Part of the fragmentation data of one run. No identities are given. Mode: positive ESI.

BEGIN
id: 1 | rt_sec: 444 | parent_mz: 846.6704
Peak m/z, Intensity [%]
184.073, 11
788.614, 100
846.659, 31
END

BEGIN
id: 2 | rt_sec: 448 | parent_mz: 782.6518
Peak m/z, Intensity [%]
184.073, 70
262.252, 17
584.580, 11
599.495, 12
599.553, 4
602.584, 46
620.600, 7
641.573, 5
723.493, 15
723.538, 7
764.640, 100
END

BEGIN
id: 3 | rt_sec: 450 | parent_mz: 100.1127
Peak m/z, Intensity [%]
53.043, 5
55.058, 100
83.087, 85
100.114, 81
END

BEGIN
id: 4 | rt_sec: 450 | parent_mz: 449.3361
Peak m/z, Intensity [%]
59.063, 47
162.946, 6
250.252, 7
350.337, 13
410.293, 18
410.814, 5
419.308, 100
419.808, 11
449.336, 87
END

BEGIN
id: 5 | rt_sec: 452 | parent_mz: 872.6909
Peak m/z, Intensity [%]
184.073, 12
814.632, 100
END

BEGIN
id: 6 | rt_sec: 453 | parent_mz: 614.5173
Peak m/z, Intensity [%]
100.112, 21
252.983, 2
281.021, 5
313.273, 2
316.283, 1
345.207, 1
429.235, 4
549.325, 4
563.357, 5
579.531, 4
597.456, 2
597.541, 3
614.520, 100
END

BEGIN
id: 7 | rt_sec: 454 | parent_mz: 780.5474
Peak m/z, Intensity [%]
118.123, 4
184.073, 15
361.276, 7
363.289, 5
364.262, 5
389.305, 100
392.293, 41
512.313, 9
597.491, 19
639.570, 73
721.477, 26
724.532, 12
END

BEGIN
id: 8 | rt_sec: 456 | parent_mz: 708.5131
Peak m/z, Intensity [%]
439.209, 3
495.270, 13
551.329, 19
607.390, 30
663.454, 59
667.250, 7
708.509, 100
END

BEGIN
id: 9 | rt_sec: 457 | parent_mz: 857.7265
Peak m/z, Intensity [%]
184.073, 19
799.666, 100
END

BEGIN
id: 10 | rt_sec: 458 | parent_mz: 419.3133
Peak m/z, Intensity [%]
55.059, 1
71.088, 3
84.079, 2
85.103, 3
118.928, 2
127.151, 5
149.023, 12
162.945, 10
162.956, 3
222.011, 1
262.252, 4
275.166, 4
336.206, 1
392.323, 3
404.319, 2
410.308, 16
419.310, 100
END

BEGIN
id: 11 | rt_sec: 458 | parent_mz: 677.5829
Peak m/z, Intensity [%]
59.063, 20
579.534, 14
677.582, 100
END

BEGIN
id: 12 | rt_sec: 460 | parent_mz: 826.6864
Peak m/z, Intensity [%]
184.074, 57
185.077, 11
264.269, 11
616.602, 7
628.603, 29
646.610, 39
664.625, 6
767.546, 6
808.667, 100
END

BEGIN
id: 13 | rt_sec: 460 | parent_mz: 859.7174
Peak m/z, Intensity [%]
184.076, 27
676.592, 7
760.566, 5
760.588, 10
772.612, 28
772.651, 6
799.530, 6
799.877, 6
801.611, 15
801.679, 100
829.622, 13
END

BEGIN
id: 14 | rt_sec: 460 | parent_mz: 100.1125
Peak m/z, Intensity [%]
55.058, 100
83.087, 80
100.114, 80
END

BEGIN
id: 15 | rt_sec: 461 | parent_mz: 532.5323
Peak m/z, Intensity [%]
89.004, 5
89.062, 13
115.019, 4
133.090, 4
143.015, 26
151.096, 49
161.034, 4
329.202, 5
329.216, 30
333.296, 4
333.315, 3
347.309, 3
449.208, 5
515.365, 8
515.415, 77
532.532, 100
END

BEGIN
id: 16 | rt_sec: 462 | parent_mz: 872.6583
Peak m/z, Intensity [%]
184.073, 17
813.684, 7
814.686, 100
872.646, 10
END

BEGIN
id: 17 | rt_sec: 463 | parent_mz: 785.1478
Peak m/z, Intensity [%]
184.071, 100
264.257, 4
604.608, 18
760.579, 48
782.624, 14
END

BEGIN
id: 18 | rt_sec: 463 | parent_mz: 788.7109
Peak m/z, Intensity [%]
125.000, 5
184.073, 100
185.076, 40
770.662, 16
786.153, 7
END

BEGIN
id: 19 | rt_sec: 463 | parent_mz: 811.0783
Peak m/z, Intensity [%]
184.073, 27
626.580, 16
627.591, 68
750.552, 5
750.584, 17
751.576, 100
END

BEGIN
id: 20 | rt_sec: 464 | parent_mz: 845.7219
Peak m/z, Intensity [%]
184.073, 19
787.668, 100
845.715, 20
END

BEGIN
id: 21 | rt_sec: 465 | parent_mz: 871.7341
Peak m/z, Intensity [%]
184.074, 17
813.683, 100
871.735, 17
END

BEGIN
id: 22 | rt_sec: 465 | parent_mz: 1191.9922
Peak m/z, Intensity [%]
184.073, 8
750.584, 5
787.670, 100
788.667, 9
809.643, 53
810.659, 9
814.659, 5
835.677, 7
END

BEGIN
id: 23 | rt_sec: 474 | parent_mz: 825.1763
Peak m/z, Intensity [%]
184.073, 100
641.602, 8
652.592, 8
653.602, 8
765.594, 10
776.594, 20
777.587, 15
813.682, 73
814.690, 69
825.164, 58
END

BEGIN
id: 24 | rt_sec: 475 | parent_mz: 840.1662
Peak m/z, Intensity [%]
184.072, 17
390.367, 1
525.333, 2
612.599, 3
626.614, 1
627.645, 2
630.626, 1
656.619, 1
779.607, 1
780.553, 1
780.574, 1
780.626, 2
782.575, 1
810.109, 1
810.625, 3
813.688, 1
814.685, 1
823.655, 1
827.690, 1
837.440, 1
840.156, 100
END

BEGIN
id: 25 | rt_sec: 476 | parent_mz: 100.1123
Peak m/z, Intensity [%]
53.043, 5
55.058, 100
83.088, 77
100.114, 78
END

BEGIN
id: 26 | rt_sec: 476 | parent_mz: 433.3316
Peak m/z, Intensity [%]
71.086, 15
162.946, 34
222.018, 18
263.153, 39
278.283, 100
350.139, 45
350.197, 22
350.219, 34
416.258, 37
424.796, 12
END

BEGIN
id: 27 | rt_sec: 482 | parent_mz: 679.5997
Peak m/z, Intensity [%]
59.064, 36
60.065, 2
579.590, 3
579.626, 1
580.590, 5
581.548, 2
602.580, 10
603.595, 6
679.596, 100
END

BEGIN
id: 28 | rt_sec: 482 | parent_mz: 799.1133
Peak m/z, Intensity [%]
184.073, 5
264.269, 33
282.281, 5
600.607, 14
602.630, 5
618.619, 51
619.614, 4
636.626, 8
780.671, 100
781.675, 13
END

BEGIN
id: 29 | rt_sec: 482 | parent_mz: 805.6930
Peak m/z, Intensity [%]
59.065, 1
143.155, 1
184.073, 12
185.077, 5
186.077, 4
187.079, 2
622.494, 2
745.504, 1
746.483, 2
747.612, 1
750.570, 1
764.567, 1
785.581, 1
786.605, 2
787.667, 3
787.703, 1
801.682, 3
802.688, 3
803.680, 1
805.693, 100
END

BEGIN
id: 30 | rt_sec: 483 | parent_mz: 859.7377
Peak m/z, Intensity [%]
184.073, 15
801.683, 100
859.737, 26
END

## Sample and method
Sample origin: Homo sapiens
Study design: Plasma untargeted metabolomics and lipidomics of scleroderma patients at low or high risk of pulmonary arterial hypertension (PAH) compared with healthy controls. High-risk patients underwent catheterization and were classed as normal, borderline or PAH. Blood was drawn at rest and at peak exercise.
Run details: treatment: peak exercise; clinical group: scleroderma with PAH; material: plasma; method: reversed-phase LC-MS, positive mode, QTOF
Dataset: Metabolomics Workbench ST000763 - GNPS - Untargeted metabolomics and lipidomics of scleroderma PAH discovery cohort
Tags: Metabolomics Workbench, ST000763, MS analysis
